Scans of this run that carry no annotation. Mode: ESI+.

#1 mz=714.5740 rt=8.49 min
| m/z | rel. int. |
|---|---|
| 414.2933 | 100 |
| 415.2984 | 29 |
| 339.2554 | 14 |
| 201.1441 | 11 |
| 175.1295 | 10 |
| 696.5591 | 10 |
| 215.1610 | 8 |
| 712.5119 | 7 |
| 697.5738 | 6 |
| 694.5701 | 6 |
| 161.1118 | 6 |
| 712.5658 | 6 |
| 714.5691 | 6 |
| 321.2480 | 5 |

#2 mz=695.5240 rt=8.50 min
| m/z | rel. int. |
|---|---|
| 695.5248 | 100 |
| 693.5065 | 3 |
| 414.2984 | 3 |
| 678.5808 | 2 |
| 337.2271 | 2 |
| 679.5823 | 2 |
| 692.5635 | 2 |
| 321.2267 | 1 |
| 412.2759 | 1 |
| 255.1953 | 1 |
| 693.5683 | 1 |
| 676.5621 | 1 |
| 135.0917 | 1 |
| 415.2981 | 1 |

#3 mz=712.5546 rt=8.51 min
| m/z | rel. int. |
|---|---|
| 414.2942 | 100 |
| 415.2944 | 32 |
| 339.2569 | 11 |
| 321.2466 | 11 |
| 692.5654 | 11 |
| 694.5639 | 8 |
| 161.1090 | 7 |
| 158.0597 | 6 |
| 696.5824 | 6 |
| 215.1646 | 6 |
| 710.5054 | 6 |
| 416.3066 | 5 |
| 340.2638 | 5 |
| 229.1429 | 5 |

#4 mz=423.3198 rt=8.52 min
| m/z | rel. int. |
|---|---|
| 165.0693 | 100 |
| 81.0380 | 31 |
| 423.3190 | 31 |
| 205.1032 | 24 |
| 166.0757 | 18 |
| 231.1246 | 18 |
| 109.0730 | 17 |
| 183.0229 | 15 |
| 95.0555 | 14 |
| 121.0743 | 11 |
| 179.0839 | 11 |
| 137.1080 | 10 |
| 203.0919 | 9 |
| 149.1095 | 9 |

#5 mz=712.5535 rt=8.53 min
| m/z | rel. int. |
|---|---|
| 414.2943 | 100 |
| 415.2992 | 33 |
| 339.2579 | 17 |
| 694.5612 | 12 |
| 321.2444 | 9 |
| 416.3039 | 7 |
| 147.0913 | 6 |
| 710.5064 | 6 |
| 201.1460 | 6 |
| 215.1633 | 6 |
| 159.0943 | 5 |
| 692.5535 | 5 |
| 185.1148 | 5 |
| 161.1111 | 5 |

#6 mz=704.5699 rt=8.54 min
| m/z | rel. int. |
|---|---|
| 542.5107 | 100 |
| 524.5012 | 62 |
| 543.5148 | 34 |
| 525.5066 | 22 |
| 252.2520 | 22 |
| 270.2666 | 15 |
| 272.2431 | 9 |
| 526.5121 | 5 |
| 506.4863 | 5 |
| 271.2690 | 4 |
| 702.5308 | 4 |
| 701.5282 | 4 |
| 686.5412 | 3 |
| 544.5188 | 3 |

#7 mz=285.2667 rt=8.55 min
| m/z | rel. int. |
|---|---|
| 257.2322 | 100 |
| 285.2668 | 35 |
| 258.2357 | 15 |
| 103.0472 | 12 |
| 89.0294 | 8 |
| 275.2485 | 7 |
| 131.0788 | 6 |
| 243.1145 | 6 |
| 187.1517 | 5 |
| 139.0416 | 4 |
| 135.0887 | 4 |
| 75.0087 | 3 |
| 165.1034 | 3 |
| 216.1566 | 3 |

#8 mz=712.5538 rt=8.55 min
| m/z | rel. int. |
|---|---|
| 414.2940 | 100 |
| 415.2970 | 25 |
| 339.2592 | 13 |
| 321.2454 | 9 |
| 694.5475 | 8 |
| 416.3056 | 8 |
| 305.1597 | 7 |
| 554.5080 | 7 |
| 161.1098 | 6 |
| 692.5636 | 6 |
| 340.2661 | 5 |
| 536.5026 | 5 |
| 121.0771 | 4 |
| 158.0592 | 4 |

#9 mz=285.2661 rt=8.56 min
| m/z | rel. int. |
|---|---|
| 257.2333 | 100 |
| 285.2665 | 32 |
| 258.2369 | 19 |
| 275.2440 | 7 |
| 103.0466 | 6 |
| 85.0703 | 5 |
| 83.0544 | 5 |
| 89.0285 | 5 |
| 117.0647 | 4 |
| 125.0697 | 3 |
| 95.0557 | 3 |
| 276.2472 | 2 |
| 123.0896 | 2 |
| 139.0898 | 2 |

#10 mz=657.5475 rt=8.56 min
| m/z | rel. int. |
|---|---|
| 357.2700 | 100 |
| 283.2505 | 28 |
| 358.2732 | 22 |
| 265.2400 | 9 |
| 655.4894 | 6 |
| 284.2540 | 6 |
| 147.0949 | 5 |
| 359.2785 | 4 |
| 201.1453 | 4 |
| 261.1705 | 4 |
| 247.1526 | 4 |
| 243.1980 | 4 |
| 339.2607 | 3 |
| 654.4796 | 3 |

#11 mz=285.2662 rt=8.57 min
| m/z | rel. int. |
|---|---|
| 257.2333 | 100 |
| 285.2667 | 35 |
| 258.2366 | 21 |
| 275.2472 | 11 |
| 89.0288 | 7 |
| 85.0703 | 7 |
| 103.0460 | 6 |
| 95.0563 | 3 |
| 117.0637 | 2 |
| 125.0698 | 2 |
| 135.0946 | 2 |
| 173.1333 | 2 |

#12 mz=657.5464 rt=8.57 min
| m/z | rel. int. |
|---|---|
| 357.2696 | 100 |
| 358.2737 | 24 |
| 283.2513 | 22 |
| 284.2534 | 6 |
| 655.4819 | 6 |
| 265.2373 | 5 |
| 201.1456 | 5 |
| 149.1077 | 4 |
| 261.1700 | 4 |
| 339.2591 | 4 |
| 359.2774 | 4 |
| 161.1088 | 3 |
| 147.0934 | 3 |
| 215.1583 | 3 |

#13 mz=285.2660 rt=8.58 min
| m/z | rel. int. |
|---|---|
| 257.2329 | 100 |
| 285.2663 | 37 |
| 258.2357 | 18 |
| 275.2452 | 12 |
| 89.0293 | 10 |
| 85.0706 | 6 |
| 103.0480 | 5 |
| 101.0316 | 4 |
| 97.0730 | 4 |
| 219.1942 | 3 |
| 201.1662 | 3 |
| 83.0535 | 3 |
| 95.0570 | 3 |
| 181.1337 | 3 |

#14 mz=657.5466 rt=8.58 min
| m/z | rel. int. |
|---|---|
| 357.2704 | 100 |
| 283.2514 | 25 |
| 358.2748 | 22 |
| 655.4905 | 6 |
| 284.2566 | 5 |
| 247.1513 | 4 |
| 654.4807 | 4 |
| 215.1637 | 4 |
| 135.0936 | 3 |
| 299.2496 | 3 |
| 339.2562 | 3 |
| 149.1108 | 3 |
| 265.2376 | 3 |
| 261.1687 | 3 |

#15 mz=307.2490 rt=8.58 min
| m/z | rel. int. |
|---|---|
| 305.2906 | 100 |
| 307.2484 | 31 |
| 249.0856 | 26 |
| 305.1590 | 24 |
| 219.0932 | 21 |
| 265.0609 | 19 |
| 184.8763 | 18 |
| 195.0803 | 18 |
| 293.2766 | 17 |
| 275.2328 | 16 |
| 213.1271 | 16 |
| 226.0411 | 16 |
| 123.0200 | 15 |
| 109.0720 | 14 |

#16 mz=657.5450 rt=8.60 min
| m/z | rel. int. |
|---|---|
| 357.2701 | 100 |
| 655.4913 | 28 |
| 358.2745 | 23 |
| 283.2529 | 19 |
| 299.2443 | 9 |
| 265.2369 | 7 |
| 359.2737 | 7 |
| 654.4758 | 6 |
| 215.1629 | 6 |
| 261.1709 | 5 |
| 621.4387 | 4 |
| 284.2558 | 4 |
| 195.1151 | 4 |
| 147.0961 | 4 |

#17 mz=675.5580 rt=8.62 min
| m/z | rel. int. |
|---|---|
| 357.2701 | 100 |
| 358.2748 | 30 |
| 283.2500 | 11 |
| 299.2454 | 5 |
| 149.1113 | 4 |
| 275.1874 | 4 |
| 203.1590 | 4 |
| 359.2779 | 4 |
| 339.2550 | 4 |
| 215.1607 | 3 |
| 639.5339 | 3 |
| 135.0921 | 3 |
| 265.2383 | 3 |
| 247.1531 | 3 |

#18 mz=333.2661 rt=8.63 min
| m/z | rel. int. |
|---|---|
| 333.2637 | 100 |
| 95.0557 | 10 |
| 123.0174 | 10 |
| 277.1270 | 7 |
| 331.3332 | 5 |
| 289.1559 | 5 |
| 191.0546 | 5 |
| 227.0763 | 4 |
| 245.1414 | 4 |
| 317.1720 | 4 |
| 310.7446 | 4 |
| 124.0574 | 4 |
| 273.0954 | 4 |
| 316.1744 | 4 |

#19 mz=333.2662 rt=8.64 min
| m/z | rel. int. |
|---|---|
| 333.2668 | 100 |
| 331.2197 | 19 |
| 287.1823 | 13 |
| 80.9980 | 11 |
| 247.1822 | 10 |
| 331.3025 | 10 |
| 135.0928 | 10 |
| 91.0251 | 9 |
| 261.2339 | 9 |
| 184.0829 | 9 |
| 331.1386 | 9 |
| 181.0739 | 8 |
| 219.0363 | 8 |
| 299.0858 | 8 |

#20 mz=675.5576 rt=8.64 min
| m/z | rel. int. |
|---|---|
| 357.2696 | 100 |
| 358.2700 | 27 |
| 299.2472 | 12 |
| 673.4794 | 11 |
| 283.2518 | 10 |
| 247.1508 | 8 |
| 339.2580 | 8 |
| 149.1112 | 7 |
| 221.1373 | 5 |
| 359.2790 | 5 |
| 163.1254 | 5 |
| 410.2238 | 5 |
| 355.2535 | 5 |
| 285.2444 | 4 |

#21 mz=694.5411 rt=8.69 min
| m/z | rel. int. |
|---|---|
| 412.2777 | 100 |
| 692.5696 | 57 |
| 414.2975 | 55 |
| 691.5656 | 52 |
| 413.2824 | 29 |
| 159.0935 | 25 |
| 145.0753 | 25 |
| 319.2317 | 23 |
| 678.5875 | 22 |
| 463.3533 | 21 |
| 464.3508 | 19 |
| 301.2440 | 18 |
| 175.1258 | 17 |
| 339.2534 | 17 |

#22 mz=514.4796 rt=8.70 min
| m/z | rel. int. |
|---|---|
| 142.0027 | 100 |
| 496.4708 | 99 |
| 514.4827 | 83 |
| 242.2319 | 58 |
| 224.2222 | 22 |
| 181.1378 | 18 |
| 282.2652 | 17 |
| 243.2325 | 15 |
| 497.4726 | 13 |
| 143.0051 | 12 |
| 83.0546 | 10 |
| 123.0141 | 10 |
| 272.2407 | 10 |
| 512.4030 | 10 |

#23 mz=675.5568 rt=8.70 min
| m/z | rel. int. |
|---|---|
| 357.2694 | 100 |
| 358.2733 | 26 |
| 283.2519 | 24 |
| 339.2594 | 10 |
| 375.2802 | 9 |
| 321.2472 | 4 |
| 265.2368 | 4 |
| 247.1526 | 3 |
| 359.2761 | 3 |
| 340.2624 | 3 |
| 261.1706 | 3 |
| 284.2560 | 3 |
| 215.1605 | 3 |
| 163.1274 | 3 |

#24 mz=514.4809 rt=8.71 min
| m/z | rel. int. |
|---|---|
| 496.4680 | 100 |
| 514.4819 | 61 |
| 142.0019 | 43 |
| 497.4724 | 34 |
| 242.2323 | 31 |
| 224.2225 | 24 |
| 243.2362 | 12 |
| 272.2466 | 12 |
| 478.4608 | 11 |
| 496.4095 | 6 |
| 225.2243 | 6 |
| 273.2599 | 4 |
| 479.4477 | 4 |
| 121.0783 | 4 |

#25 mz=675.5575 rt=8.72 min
| m/z | rel. int. |
|---|---|
| 357.2698 | 100 |
| 358.2745 | 26 |
| 283.2502 | 26 |
| 339.2584 | 8 |
| 375.2821 | 7 |
| 284.2534 | 5 |
| 359.2798 | 5 |
| 135.0921 | 4 |
| 201.1444 | 4 |
| 265.2396 | 4 |
| 215.1611 | 3 |
| 340.2622 | 3 |
| 163.1254 | 3 |
| 261.1713 | 3 |

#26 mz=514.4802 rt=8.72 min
| m/z | rel. int. |
|---|---|
| 496.4710 | 100 |
| 514.4800 | 65 |
| 224.2210 | 36 |
| 142.0038 | 30 |
| 242.2331 | 28 |
| 497.4711 | 24 |
| 212.2189 | 9 |
| 272.2450 | 7 |
| 243.2357 | 5 |
| 479.4594 | 5 |
| 95.0558 | 5 |
| 498.4813 | 5 |
| 225.2200 | 4 |
| 512.3975 | 4 |

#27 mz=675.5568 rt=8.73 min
| m/z | rel. int. |
|---|---|
| 357.2700 | 100 |
| 358.2728 | 25 |
| 283.2502 | 24 |
| 339.2574 | 8 |
| 375.2813 | 8 |
| 284.2556 | 5 |
| 265.2384 | 4 |
| 359.2769 | 4 |
| 261.1721 | 4 |
| 247.1536 | 3 |
| 215.1620 | 3 |
| 135.0917 | 3 |
| 376.2856 | 3 |
| 311.2603 | 3 |

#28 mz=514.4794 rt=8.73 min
| m/z | rel. int. |
|---|---|
| 496.4677 | 100 |
| 514.4792 | 75 |
| 142.0019 | 55 |
| 242.2312 | 45 |
| 497.4671 | 28 |
| 224.2211 | 24 |
| 478.4595 | 18 |
| 272.2455 | 7 |
| 512.3891 | 6 |
| 498.4688 | 5 |
| 81.0371 | 4 |
| 109.0725 | 4 |
| 97.0723 | 4 |
| 243.2310 | 4 |

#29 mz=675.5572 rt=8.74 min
| m/z | rel. int. |
|---|---|
| 357.2697 | 100 |
| 283.2507 | 27 |
| 358.2727 | 26 |
| 339.2582 | 9 |
| 375.2816 | 8 |
| 284.2545 | 5 |
| 265.2388 | 4 |
| 359.2765 | 3 |
| 161.1105 | 3 |
| 215.1628 | 3 |
| 261.1701 | 3 |
| 340.2616 | 3 |
| 149.1092 | 3 |
| 135.0925 | 3 |

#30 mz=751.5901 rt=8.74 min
| m/z | rel. int. |
|---|---|
| 357.2696 | 100 |
| 358.2733 | 28 |
| 359.2826 | 11 |
| 345.1587 | 10 |
| 347.1689 | 6 |
| 264.1201 | 6 |
| 339.2613 | 6 |
| 215.1607 | 5 |
| 694.5756 | 5 |
| 255.1965 | 5 |
| 135.0919 | 5 |
| 221.1376 | 4 |
| 275.1860 | 4 |
| 715.5677 | 4 |

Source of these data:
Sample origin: Homo sapiens
Mass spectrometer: maXis
Material: feces on swab
Treatment: storage in 100% ethanol
Data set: 20200205 FecalKit LCMS Evaluation
